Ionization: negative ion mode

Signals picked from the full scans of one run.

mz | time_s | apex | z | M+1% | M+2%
217.864 | 5 | 8.1e0 | - | - | -
127.873 | 5 | 5.2e0 | - | - | -
115.923 | 6 | 7.1e0 | - | - | -
152.899 | 6 | 5.6e0 | - | - | -
190.929 | 6 | 1.9e1 | - | - | -
160.902 | 6 | 9.5e0 | - | - | -
102.953 | 7 | 2.6e1 | - | - | -
173.877 | 9 | 1.7e1 | - | - | -
263.876 | 9 | 9.1e0 | - | - | -
162.989 | 10 | 1.6e1 | - | - | -
190.933 | 11 | 1.9e1 | - | - | -
178.983 | 11 | 1.1e1 | - | - | -
183.017 | 12 | 1.3e1 | - | - | -
146.944 | 13 | 2.1e1 | - | - | -
160.903 | 14 | 7.1e0 | - | - | -
147.905 | 14 | 5.1e0 | - | - | -
116.933 | 15 | 1.9e1 | - | - | -
134.994 | 15 | 1.6e1 | - | - | -
180.903 | 15 | 6.1e0 | - | - | -
190.930 | 16 | 1.7e1 | - | - | -
159.896 | 16 | 8.1e0 | - | - | -
102.955 | 17 | 2.7e1 | - | - | -
206.977 | 18 | 2.9e1 | - | - | -
262.859 | 18 | 9.1e0 | - | - | -
145.934 | 21 | 1.1e1 | - | - | -
103.920 | 21 | 1.4e1 | - | - | -
173.878 | 22 | 1.5e1 | - | - | -
190.933 | 22 | 1.5e1 | - | - | -
146.943 | 23 | 2.1e1 | - | - | -
262.862 | 23 | 8.1e0 | - | - | -
136.914 | 23 | 7.6e0 | - | - | -
145.940 | 25 | 8.2e0 | - | - | -
162.986 | 26 | 1.8e1 | - | - | -
162.897 | 26 | 1.4e1 | - | - | -
206.976 | 27 | 2.4e1 | - | - | -
134.997 | 27 | 1.6e1 | - | - | -
178.843 | 27 | 5.1e0 | - | - | -
145.932 | 28 | 1.2e1 | - | - | -
105.939 | 28 | 5.1e0 | - | - | -
118.996 | 29 | 1.3e1 | - | - | -
